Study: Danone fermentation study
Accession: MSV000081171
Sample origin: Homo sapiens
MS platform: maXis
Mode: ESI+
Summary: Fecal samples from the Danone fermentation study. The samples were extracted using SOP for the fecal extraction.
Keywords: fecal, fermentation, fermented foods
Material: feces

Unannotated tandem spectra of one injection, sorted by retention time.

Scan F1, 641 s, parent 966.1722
151.0823	763
157.1180	966
175.0369	1145
341.2009	890
641.4468	789
690.9613	941
921.6703	839
937.6290	865
943.1703	992
949.1496	839
961.6628	1272
962.3992	966
963.1910	1450
963.2504	814
963.5593	1349
963.7014	2825
964.1865	2773
966.1578	10000

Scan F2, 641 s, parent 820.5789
87.0451	9326
203.1235	3110
364.2562	2805
417.2502	2866
481.8365	3354
564.4102	2927
786.5428	3537
793.3080	2866
802.8831	7740
803.5643	6220
816.5566	5732
817.2170	3354
817.5343	6768
818.2560	3476
818.5339	7012
818.5742	10000
818.6716	4817
818.9030	3902

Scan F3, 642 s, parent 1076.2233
87.0441	743
203.1282	498
226.9533	345
261.9164	337
268.9733	268
439.3367	253
626.6496	253
1012.0411	367
1047.7219	482
1052.7372	245
1053.2362	743
1053.7567	314
1072.0245	283
1073.2397	896
1073.7516	957
1074.2419	697
1074.7218	766
1076.2289	10000

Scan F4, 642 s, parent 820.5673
87.0441	4649
99.0809	2556
175.1278	2697
273.1870	2511
467.3088	2279
475.2829	2465
685.4505	2324
802.8782	4788
803.2202	4139
815.2644	3627
816.5541	3721
817.5370	3487
817.6758	3859
818.2453	2650
818.5690	5299
818.8704	3905
818.9163	3812
820.5654	10000

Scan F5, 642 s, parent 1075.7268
87.0439	848
99.0816	345
115.0775	443
145.0868	421
371.2253	398
995.1990	375
1047.7142	435
1052.7052	488
1053.2360	345
1053.7391	465
1054.1991	308
1071.2870	473
1071.7887	338
1073.1700	375
1073.2472	2448
1073.7642	2620
1074.0887	368
1075.7244	10000

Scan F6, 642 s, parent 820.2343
87.0457	3076
175.1353	1888
198.1206	2028
229.1460	2798
423.2967	2063
452.2843	2203
583.3975	3147
802.8842	1993
803.2231	3601
803.5635	2063
816.0656	5771
816.5627	5210
817.0643	2832
817.6456	2168
818.0781	1958
818.2280	2133
818.5592	4407
820.2405	10000

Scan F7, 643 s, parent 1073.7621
87.0434	7484
99.0779	2453
203.1273	2390
357.1947	1824
475.2865	1761
591.3638	2013
706.1513	2202
795.5613	2390
822.9096	2139
873.5513	1887
873.9655	3020
1046.7518	1950
1053.2355	2831
1053.7125	2202
1070.2269	1824
1070.7727	3272
1071.7927	2831
1073.7461	10000

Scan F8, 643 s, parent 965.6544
513.1042	713
560.3657	693
698.9706	713
783.5428	693
894.1094	754
917.0632	1018
942.6553	1609
943.6385	1120
961.1704	1813
961.6609	1304
962.1804	1283
962.6768	1181
963.1437	917
963.1882	1833
963.4683	855
963.6837	3298
963.7476	1080
965.6613	10000

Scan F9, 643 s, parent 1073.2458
87.0444	3647
117.0932	2155
393.2402	1934
417.2480	1658
523.2881	2045
821.5234	1603
832.9838	2487
888.1442	1713
980.7137	1658
997.6888	1658
1052.6208	1989
1052.7212	5029
1053.2258	6963
1053.7076	2045
1054.2231	2209
1070.7744	2761
1071.2529	2598
1073.2584	10000

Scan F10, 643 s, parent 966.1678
226.9497	1003
295.2708	818
391.9780	897
520.9427	1082
627.4730	792
707.4908	1029
861.7989	871
921.6091	923
933.1488	844
944.1193	923
961.9240	950
962.6395	818
963.1782	2031
963.2388	1372
963.6719	2666
963.7072	2849
964.1937	2349
966.1678	10000

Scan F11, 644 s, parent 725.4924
87.0445	1399
99.0807	522
115.0763	286
117.0901	558
175.1340	329
186.1261	308
203.1271	454
409.2667	315
663.4426	283
685.4389	2573
686.4432	1292
706.1495	684
706.4908	279
722.5222	573
723.1683	2129
723.4998	3127
723.8390	1431
725.4902	10000

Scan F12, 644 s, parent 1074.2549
87.0441	10000
145.0892	3437
200.1188	2820
203.1216	1487
603.4093	1948
616.7494	1487
854.6074	1794
951.2478	1590
989.1596	2000
1052.7036	1846
1053.2368	3794
1053.7363	1897
1053.7699	1948
1054.7468	2000
1055.7417	1693
1065.2775	1641
1066.8348	1897
1074.2517	9027

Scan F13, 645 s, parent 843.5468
87.0447	3333
175.1355	1990
295.1914	2037
706.6321	4720
735.8872	1898
791.5483	2129
803.2406	2916
821.0365	2315
821.8975	4951
822.2485	5276
822.5632	2037
839.5687	3333
840.7638	1990
840.9081	4397
841.0913	4305
841.2370	6247
841.5790	10000
841.6656	3054

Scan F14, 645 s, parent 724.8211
81.0317	569
87.0441	2135
117.0921	434
157.1237	389
203.1291	462
229.1393	372
233.1721	479
685.4359	3859
686.4388	1318
706.1447	586
721.1382	394
721.4715	772
721.5131	879
721.5724	372
721.9892	501
722.5249	389
723.1641	2564
724.8187	10000

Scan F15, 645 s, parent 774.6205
101.0955	855
214.1604	933
362.3606	933
497.3327	907
610.5895	855
679.4913	881
706.6328	10000
707.6376	5469
708.6398	2073
728.6225	1010
750.8068	1010
770.7857	1450
771.0118	855
771.5417	1270
771.6600	1348
771.8516	1243
772.0031	1191
772.5419	907

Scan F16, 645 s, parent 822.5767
87.0440	2101
200.1215	686
233.1758	911
685.4339	664
787.2032	686
802.8859	1769
803.2291	739
818.5700	1372
818.8940	975
819.2183	782
819.9048	1640
820.0652	707
820.2412	2657
820.5642	2957
820.7894	621
820.9088	2037
821.0704	1628
822.5693	10000

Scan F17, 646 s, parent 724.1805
87.0430	3118
117.0904	1538
175.1335	1241
197.1203	850
233.1800	891
258.1685	985
305.8743	1133
337.1059	1133
467.3159	864
685.4347	10000
686.4437	1768
721.5069	2307
721.8454	1025
722.1779	918
722.4951	931

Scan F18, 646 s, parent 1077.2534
87.0439	598
200.1206	367
203.1231	444
864.1742	350
1052.7145	478
1053.2170	922
1053.7159	401
1073.2428	1084
1073.2827	1025
1073.7433	2143
1074.2585	1204
1074.7372	1204
1075.2777	811
1075.3654	350
1075.5544	350
1075.6106	325
1075.7235	10000
1077.2440	5185

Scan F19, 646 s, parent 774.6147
112.0914	878
229.1368	762
333.0152	970
421.3139	786
488.3770	924
640.9454	786
706.6331	10000
707.6375	4619
708.6382	3118
725.4995	1870
770.4948	808
770.7239	854
770.9706	831
771.0532	786
771.5088	1016
771.6169	1385
772.0067	878
772.6959	1039

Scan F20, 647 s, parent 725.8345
87.0440	522
117.0919	691
200.1209	318
233.1744	223
244.1656	359
325.2255	253
554.3682	302
621.4117	226
685.4374	2426
686.4385	844
706.4879	302
722.5217	424
723.1690	816
723.4991	1015
723.7529	237
723.8451	1372
724.1816	1254
725.8328	10000

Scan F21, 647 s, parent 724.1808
81.0319	1790
87.0446	1790
99.0814	1891
115.0741	1068
117.0911	4055
175.1325	1400
255.1536	1010
417.2470	1241
496.3398	1010
603.4086	1025
685.4362	10000
686.4352	3376
687.4368	1053
718.1628	1255
721.5060	2194
721.8445	1659
722.5095	1414
724.1816	4199

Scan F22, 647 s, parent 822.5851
87.0429	6836
117.0908	3262
157.1271	2320
203.1288	2069
363.9150	2101
787.0456	1975
802.8917	3763
803.2401	2039
803.5586	2257
818.5659	3919
818.9006	2697
819.2150	2665
819.5904	1944
819.9119	6020
820.2339	7776
820.5602	10000
820.9124	5174
821.0607	2602

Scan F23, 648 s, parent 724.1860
81.0316	3179
87.0453	2159
117.0909	2715
175.1336	1649
215.1489	1874
229.1414	2625
247.8282	1365
273.1872	1559
325.2241	1949
380.2461	1470
663.4556	1425
685.4370	10000
686.4513	4949
718.5065	1379
721.5106	3613
721.6263	1349
721.8435	1619
722.5101	1484

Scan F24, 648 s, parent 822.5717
87.0444	1007
226.9570	718
233.1723	707
306.2097	718
409.2656	975
679.4689	707
802.9031	740
803.2198	986
803.5605	1018
806.5468	900
818.9083	1811
819.2238	675
819.5671	804
819.9142	2873
820.2375	2701
820.5708	3548
821.0419	1415
822.5714	10000

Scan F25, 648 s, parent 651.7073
337.0454	316
337.1071	10000
338.1101	2158
648.1075	468
648.4432	1201
649.4410	472

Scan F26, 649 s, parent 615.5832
87.0438	209
128.9776	135
157.1237	166
226.9523	201
310.3136	140
337.1066	179
338.1130	218
573.3592	275
612.2360	179
612.4122	593
612.4689	205
612.5667	183
612.9203	323
613.0755	161
613.3658	205
613.4242	284
613.5507	214
615.5815	10000

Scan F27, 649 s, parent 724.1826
81.0326	1764
87.0453	5415
99.0792	1681
101.0949	1473
175.1341	1930
248.1696	1660
302.2081	1868
438.2918	1494
467.3098	1702
621.4318	2283
685.4365	10000
686.4354	6309
720.6807	1639
721.4636	1826
721.5190	2822
722.5188	3362
724.1819	7778

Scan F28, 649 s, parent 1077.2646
526.2631	468
592.4033	448
796.5535	583
853.5970	552
1048.7670	406
1052.7327	770
1053.7711	448
1054.2412	416
1073.2588	1020
1073.7526	957
1074.2676	2394
1074.7687	1666
1075.0269	541
1075.2682	1405
1075.5702	437
1075.6299	562
1075.7312	8056
1077.2485	10000

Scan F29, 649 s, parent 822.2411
87.0458	1922
291.2159	781
337.1081	811
557.3829	811
679.4900	826
803.2258	1772
803.5589	796
818.2170	781
818.5168	871
818.5662	2718
819.2345	2013
819.5713	1021
819.6631	1036
819.9092	2582
820.2480	1051
820.5155	991
820.5752	2236
822.2427	10000

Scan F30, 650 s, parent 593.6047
142.0592	732
183.1049	704
216.0334	789
298.9822	789
309.2965	845
309.3262	4365
310.3102	10000
310.6991	817
311.3139	2310
327.3388	2534
337.1021	1127
393.2900	958
525.2840	704
575.8630	930
590.0614	1605
590.3960	2788
591.3617	2620
593.6047	8647
